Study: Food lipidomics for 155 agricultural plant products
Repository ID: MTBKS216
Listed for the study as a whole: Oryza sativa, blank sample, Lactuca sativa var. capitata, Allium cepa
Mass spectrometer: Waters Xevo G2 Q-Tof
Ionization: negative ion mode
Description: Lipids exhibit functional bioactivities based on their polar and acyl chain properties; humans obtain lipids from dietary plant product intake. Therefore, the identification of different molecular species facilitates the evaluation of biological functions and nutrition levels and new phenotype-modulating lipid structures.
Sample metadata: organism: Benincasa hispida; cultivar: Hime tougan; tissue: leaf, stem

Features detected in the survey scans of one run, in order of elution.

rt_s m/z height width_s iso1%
107 134.895 2.1e2 2 -
107 297.868 3.1e2 1 -
107 670.445 2.6e2 1 -
107 136.050 4.0e2 1 -
107 261.897 3.8e2 2 -
107 243.898 3.4e2 3 -
107 324.719 3.4e2 2 -
107 106.044 2.1e2 2 -
108 144.923 3.9e2 5 -
108 162.840 3.5e2 4 -
108 399.934 2.4e2 3 -
108 137.039 2.3e2 2 -
108 339.200 5.8e2 3 22
108 293.160 2.1e2 3 -
108 299.867 4.2e2 3 -
108 243.902 2.3e2 2 -
109 259.816 3.1e2 8 -
109 160.843 5.2e2 2 -
109 515.327 4.5e2 3 -
110 551.303 3.5e2 3 -
110 578.319 2.8e2 5 -
110 148.053 2.2e2 8 -
110 255.823 6.3e2 7 -
110 261.892 2.4e2 3 -
111 341.094 3.0e2 3 -
112 178.978 1.9e2 4 -
113 109.040 6.5e2 10 -
113 322.718 5.3e2 5 -
113 767.421 2.1e2 3 -
113 106.041 1.9e2 3 -
114 324.714 3.2e2 1 -
114 767.437 2.4e2 3 -
114 116.927 2.0e2 2 -
114 162.839 3.7e2 4 -
114 693.441 3.2e2 4 -
114 160.841 2.6e2 4 -
115 144.881 3.4e2 2 -
115 320.718 2.8e2 3 -
115 214.879 3.4e2 1 -
115 134.039 2.0e2 3 -
115 144.926 3.4e2 3 -
115 178.977 2.5e2 2 -
115 693.458 2.6e2 2 -
116 299.201 2.1e2 4 -
117 540.327 5.9e2 2 -
117 134.896 2.0e2 5 -
117 158.980 6.8e2 3 -
117 671.459 2.6e2 4 -
117 199.805 6.1e2 4 -
117 200.862 2.9e2 4 -
117 263.892 3.7e2 9 -
117 159.973 2.6e2 2 -
118 225.798 2.0e2 2 -
118 691.437 2.1e2 3 -
118 148.049 2.6e2 2 -
118 669.455 3.4e2 6 -
119 263.886 3.4e2 2 -
119 322.720 3.0e2 3 -
119 341.090 2.7e2 2 -
119 257.816 5.6e2 2 -
119 297.870 2.6e2 4 -
119 123.056 2.1e2 4 -
119 303.941 2.5e2 3 -
120 137.010 3.1e2 2 -
120 672.469 2.2e2 1 -
120 299.202 2.1e2 2 -
120 341.086 2.8e2 2 -
120 476.116 2.6e2 2 -
120 134.034 2.4e2 2 -
121 255.825 6.0e2 3 -
121 146.034 4.1e2 2 -
121 671.471 3.1e2 4 -
121 299.864 4.5e2 3 -
121 101.937 3.5e2 2 -
121 478.114 2.0e2 1 -
122 199.806 3.6e2 2 -
122 259.816 2.2e2 1 -
123 322.715 2.2e2 4 -
123 148.051 3.9e2 2 -
123 142.881 3.2e2 3 -
123 144.878 2.1e2 3 -
124 691.432 3.1e2 4 35
124 658.408 2.1e2 2 -
124 320.713 4.3e2 1 -
124 107.025 2.3e2 3 -
124 259.818 3.0e2 1 -
124 257.820 6.1e2 4 -
124 691.443 3.9e2 2 -
125 669.455 4.4e2 2 -
125 123.056 3.4e2 1 -
125 106.042 2.4e2 2 -
126 713.423 3.0e2 2 -
126 657.208 2.8e2 3 -
126 199.803 4.0e2 3 -
126 768.434 2.5e2 1 -
126 255.824 5.2e2 4 -
126 842.489 2.0e2 2 -
127 177.902 2.0e2 2 -
127 148.053 2.2e2 3 -
127 257.823 3.8e2 2 -
127 160.841 2.4e2 5 -
127 227.795 2.2e2 3 -
127 134.897 1.9e2 6 -
128 322.713 2.3e2 3 -
128 158.973 7.1e2 2 -
128 101.933 4.4e2 1 -
128 320.721 3.6e2 2 -
128 553.317 2.1e2 1 -
128 261.887 2.6e2 4 -
129 257.819 4.6e2 4 -
129 564.356 2.2e2 4 -
129 144.919 2.1e2 3 -
129 884.514 2.4e2 4 -
129 243.899 2.2e2 3 -
130 600.347 5.9e2 7 -
130 101.934 4.7e2 3 -
130 837.503 3.4e2 2 -
130 821.504 2.8e2 4 -
130 674.417 2.6e2 2 -
130 662.329 2.3e2 3 -
131 693.454 3.6e2 7 -
131 601.348 3.3e2 3 -
131 602.340 3.0e2 6 -
131 299.202 2.6e2 5 -
132 628.372 4.8e2 5 -
132 299.861 2.3e2 4 -
132 119.027 2.4e2 3 -
133 613.386 2.0e2 3 -
133 261.896 4.3e2 2 -
134 225.797 2.8e2 2 -
134 691.419 2.6e2 1 -
134 109.038 6.2e2 4 -
134 257.818 4.1e2 2 -
134 662.346 2.9e2 3 -
134 297.869 2.6e2 3 -
135 137.008 2.5e2 4 -
135 134.896 2.0e2 3 -
135 693.449 3.1e2 2 -
135 107.025 2.0e2 6 -
136 162.842 2.4e2 2 -
136 199.804 5.0e2 7 -
136 223.838 4.0e2 2 -
136 691.434 2.2e2 2 -
136 671.460 3.2e2 3 55
136 478.136 2.2e2 2 -
137 261.892 3.9e2 3 -
137 320.716 3.2e2 2 -
137 669.451 4.9e2 8 -
137 134.036 3.2e2 2 -
137 199.806 6.0e2 4 -
137 297.872 2.4e2 3 -
137 259.817 2.1e2 4 -
137 257.822 5.9e2 4 -
137 243.903 3.4e2 5 -
137 130.040 2.0e2 2 -
138 660.429 3.5e2 2 -
138 101.935 4.3e2 3 -
138 162.838 2.8e2 4 -
138 299.202 2.4e2 3 -
138 144.926 2.3e2 5 -
139 160.848 1.9e2 2 -
139 144.880 3.1e2 5 -
139 324.718 2.5e2 2 -
139 297.866 2.4e2 3 -
140 220.851 2.0e2 1 -
140 134.038 1.9e2 3 -
140 137.009 2.3e2 2 -
140 321.772 2.0e2 2 -
140 299.868 3.7e2 3 -
140 693.449 3.2e2 4 -
140 322.714 3.4e2 2 -
140 107.026 2.1e2 2 -
141 770.455 5.2e2 3 -
141 671.474 4.4e2 2 -
141 116.930 2.5e2 2 -
141 142.883 2.3e2 3 -
142 341.088 3.3e2 2 -
142 160.842 2.9e2 3 -
142 753.442 6.2e2 4 -
142 676.423 4.3e2 5 -
142 261.894 3.0e2 2 -
142 771.438 3.1e2 3 -
142 101.932 2.9e2 6 -
142 670.458 2.5e2 2 -
143 136.052 4.2e2 2 -
143 123.057 3.0e2 2 -
143 754.463 2.7e2 2 -
143 148.049 2.0e2 3 -
143 148.053 2.1e2 7 -
143 691.430 3.7e2 1 -
143 119.025 2.3e2 6 -
144 406.145 4.6e2 5 -
144 159.974 3.9e2 5 -
144 498.077 4.9e2 5 -
144 500.074 4.2e2 3 -
144 397.124 3.7e2 3 -
144 682.305 3.0e2 3 -
144 220.845 2.2e2 7 -
144 672.469 2.1e2 4 -
145 638.369 7.4e2 2 -
